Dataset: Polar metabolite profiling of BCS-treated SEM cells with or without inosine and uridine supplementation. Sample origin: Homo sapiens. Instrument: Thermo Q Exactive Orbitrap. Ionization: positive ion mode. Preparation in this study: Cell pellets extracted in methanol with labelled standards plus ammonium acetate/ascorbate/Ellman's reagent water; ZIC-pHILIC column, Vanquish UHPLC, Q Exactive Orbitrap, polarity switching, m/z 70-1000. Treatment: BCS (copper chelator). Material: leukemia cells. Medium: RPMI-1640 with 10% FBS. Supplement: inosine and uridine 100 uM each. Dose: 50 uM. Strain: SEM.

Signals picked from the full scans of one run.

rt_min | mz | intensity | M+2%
2.98 | 477.950 | 3.9e6 | -
2.98 | 873.920 | 1.3e6 | -
3.00 | 102.055 | 2.2e6 | -
3.04 | 232.154 | 6.4e6 | -
3.04 | 165.048 | 1.3e6 | -
3.06 | 289.091 | 8.3e6 | 2
3.06 | 127.039 | 7.2e6 | -
3.08 | 445.977 | 1.4e8 | 13
3.08 | 410.940 | 2.1e6 | -
3.08 | 353.116 | 1.8e6 | -
3.10 | 648.461 | 3.5e6 | 5
3.15 | 257.076 | 2.7e7 | 1
3.17 | 185.092 | 2.2e7 | 1
3.17 | 647.457 | 7.7e6 | -
3.19 | 220.118 | 9.6e6 | -
3.25 | 118.086 | 2.1e6 | -
3.29 | 221.121 | 9.9e5 | -
3.35 | 170.081 | 2.4e6 | -
3.37 | 343.113 | 4.5e6 | -
3.37 | 101.071 | 9.0e5 | -
3.38 | 130.159 | 2.2e6 | -
3.42 | 113.071 | 9.5e5 | -
3.52 | 130.159 | 2.6e6 | -
3.58 | 230.066 | 1.1e6 | -
3.61 | 180.087 | 6.2e6 | -
3.63 | 130.159 | 2.8e6 | -
3.65 | 470.068 | 3.2e6 | -
3.65 | 118.086 | 2.1e6 | -
3.73 | 130.159 | 2.6e6 | -
3.77 | 143.081 | 2.5e6 | -
3.79 | 136.062 | 5.9e6 | -
3.83 | 120.081 | 5.2e6 | -
3.86 | 166.086 | 1.1e7 | -
3.86 | 128.101 | 1.1e6 | -
3.88 | 114.066 | 2.8e6 | -
3.88 | 172.106 | 1.8e6 | -
3.90 | 117.085 | 3.8e6 | -
3.90 | 175.110 | 1.9e6 | -
3.90 | 126.101 | 1.0e6 | -
3.92 | 176.113 | 2.2e7 | -
3.92 | 289.055 | 5.9e6 | -
3.92 | 120.081 | 5.7e6 | -
3.94 | 129.105 | 1.2e7 | -
3.94 | 124.087 | 2.5e6 | -
4.07 | 136.062 | 2.0e6 | -
4.09 | 132.102 | 4.1e6 | -
4.15 | 148.060 | 2.3e6 | -
4.17 | 118.086 | 1.2e6 | -
4.19 | 130.159 | 3.4e6 | -
4.25 | 89.997 | 1.0e6 | -
4.27 | 204.123 | 2.9e6 | -
4.27 | 120.065 | 1.2e6 | -
4.30 | 148.060 | 3.1e6 | -
4.32 | 130.159 | 3.7e6 | -
4.34 | 137.046 | 4.1e6 | -
4.36 | 139.119 | 1.1e7 | -
4.36 | 148.060 | 3.6e6 | -
4.38 | 132.102 | 1.6e7 | -
4.38 | 137.046 | 4.4e6 | -
4.40 | 173.092 | 2.2e6 | -
4.48 | 118.086 | 4.6e6 | -
4.50 | 86.096 | 4.9e6 | -
4.50 | 202.071 | 1.7e6 | -
4.57 | 222.097 | 3.5e6 | -
4.59 | 187.180 | 3.6e6 | -
4.59 | 192.087 | 3.2e6 | -
4.61 | 132.102 | 1.8e7 | -
4.67 | 414.005 | 2.7e8 | 8
4.67 | 809.977 | 2.5e7 | 22
4.67 | 132.102 | 2.1e7 | -
4.67 | 86.096 | 7.0e6 | -
4.67 | 92.110 | 3.3e6 | -
4.67 | 89.997 | 1.2e6 | -
4.69 | 378.968 | 3.3e6 | 8
4.75 | 86.096 | 6.5e6 | -
4.75 | 92.110 | 2.9e6 | -
4.82 | 89.997 | 1.1e6 | -
4.86 | 415.097 | 2.3e6 | -
4.86 | 138.048 | 1.4e6 | -
4.90 | 132.102 | 2.3e7 | 1
4.90 | 139.119 | 1.6e7 | -
4.90 | 86.096 | 8.2e6 | -
4.90 | 92.110 | 4.1e6 | -
4.90 | 148.060 | 2.0e6 | -
4.90 | 245.065 | 1.5e6 | -
4.92 | 118.086 | 2.5e7 | -
4.92 | 263.076 | 3.2e6 | -
4.92 | 127.061 | 1.1e6 | -
5.01 | 156.072 | 2.7e7 | -
5.05 | 150.058 | 1.3e7 | 5
5.05 | 133.032 | 5.1e6 | 5
5.05 | 109.063 | 2.0e6 | -
5.05 | 158.068 | 1.3e6 | -
5.05 | 155.069 | 1.2e6 | -
5.05 | 104.053 | 9.3e5 | -
5.07 | 138.048 | 9.6e6 | -
5.07 | 199.107 | 1.2e6 | -
5.09 | 203.103 | 3.7e6 | 81
5.11 | 188.071 | 3.8e6 | -
5.11 | 216.134 | 1.2e6 | -
5.19 | 139.119 | 3.6e6 | -
5.21 | 130.159 | 9.2e6 | -
5.23 | 102.055 | 1.7e7 | -
5.26 | 132.102 | 4.4e6 | -
5.34 | 124.087 | 2.3e6 | -
5.36 | 185.092 | 5.9e6 | -
5.42 | 121.069 | 1.4e6 | -
5.42 | 138.076 | 9.9e5 | -
5.44 | 102.055 | 3.3e7 | -
5.51 | 102.055 | 3.7e7 | -
5.51 | 516.038 | 1.4e6 | 10
5.51 | 84.044 | 1.1e6 | -
5.53 | 185.092 | 5.7e6 | -
5.53 | 156.072 | 5.1e6 | -
5.55 | 120.065 | 2.8e7 | -
5.55 | 143.081 | 1.1e6 | -
5.57 | 102.055 | 3.8e7 | -
5.61 | 160.133 | 3.8e6 | -
5.67 | 192.050 | 5.8e6 | -
5.75 | 124.100 | 6.5e6 | -
5.77 | 122.084 | 5.3e6 | -
5.77 | 117.074 | 2.7e6 | -
5.77 | 77.091 | 2.0e6 | -
5.77 | 72.081 | 1.0e6 | -
5.78 | 102.055 | 2.3e7 | -
5.84 | 185.092 | 1.1e7 | -
5.84 | 118.086 | 1.1e7 | -
5.84 | 222.097 | 1.1e7 | -
5.84 | 418.961 | 1.0e7 | 8
5.84 | 160.133 | 5.0e6 | -
5.84 | 275.087 | 3.5e6 | -
5.84 | 410.073 | 3.5e6 | -
5.84 | 294.081 | 3.2e6 | -
5.84 | 276.071 | 3.0e6 | -
5.84 | 354.336 | 2.8e6 | -
5.84 | 178.123 | 2.4e6 | -
5.84 | 428.083 | 2.3e6 | -
5.84 | 233.077 | 2.1e6 | -
5.84 | 221.113 | 2.0e6 | -
5.84 | 201.087 | 1.9e6 | -
5.84 | 663.453 | 1.6e6 | -
5.84 | 421.335 | 1.6e6 | -
5.84 | 240.050 | 1.5e6 | -
5.84 | 461.358 | 1.3e6 | -
5.84 | 664.458 | 1.2e6 | -
5.84 | 293.097 | 1.2e6 | -
5.84 | 249.108 | 1.1e6 | -
5.84 | 167.082 | 1.0e6 | -
5.84 | 336.325 | 9.6e5 | -
5.84 | 721.505 | 9.2e5 | -
5.90 | 116.074 | 1.2e6 | 54
5.92 | 102.128 | 1.9e6 | -
5.92 | 116.066 | 1.1e6 | -
5.94 | 117.074 | 8.2e6 | -
5.98 | 116.071 | 1.5e8 | -
5.98 | 122.084 | 1.8e7 | -
5.98 | 117.074 | 8.9e6 | -
6.00 | 70.065 | 4.1e6 | -
6.00 | 158.154 | 2.4e6 | -
6.02 | 230.186 | 1.4e6 | -
6.02 | 75.076 | 9.9e5 | -
6.03 | 118.086 | 5.1e6 | -
6.03 | 836.913 | 1.1e6 | 24
6.03 | 116.067 | 1.0e6 | -
6.05 | 120.065 | 8.6e6 | -
6.09 | 814.932 | 6.0e6 | 26
6.09 | 434.935 | 1.8e6 | -
6.11 | 120.065 | 1.3e7 | -
6.11 | 88.112 | 1.1e6 | -
6.15 | 257.076 | 3.3e6 | -
6.15 | 176.128 | 1.3e6 | -
6.17 | 275.087 | 3.9e6 | -
6.17 | 206.102 | 2.4e6 | -
6.17 | 303.082 | 1.2e6 | -
6.17 | 194.048 | 9.7e5 | -
6.19 | 120.065 | 1.7e7 | -
6.19 | 130.123 | 2.2e6 | -
6.21 | 390.119 | 1.7e6 | -
6.21 | 139.050 | 1.7e6 | -
6.25 | 146.117 | 2.1e6 | -
6.27 | 136.076 | 3.0e6 | -
6.27 | 289.072 | 9.4e5 | -
6.28 | 120.065 | 1.8e7 | -
6.28 | 378.139 | 1.1e7 | 3
6.28 | 321.128 | 1.0e6 | -
6.28 | 170.092 | 9.2e5 | -
6.30 | 263.076 | 9.6e7 | 2
6.30 | 245.065 | 3.1e7 | 1
6.30 | 382.134 | 5.2e6 | 4
6.30 | 115.039 | 4.6e6 | -
6.30 | 279.070 | 1.5e6 | -
6.30 | 442.099 | 1.3e6 | -
6.30 | 322.076 | 1.2e6 | -
6.30 | 384.152 | 1.2e6 | -
6.32 | 261.060 | 2.0e6 | 37
6.32 | 130.067 | 1.6e6 | -
6.32 | 197.044 | 1.4e6 | -
6.32 | 221.113 | 1.0e6 | -
6.34 | 188.101 | 1.3e6 | -
6.36 | 192.108 | 2.0e7 | -
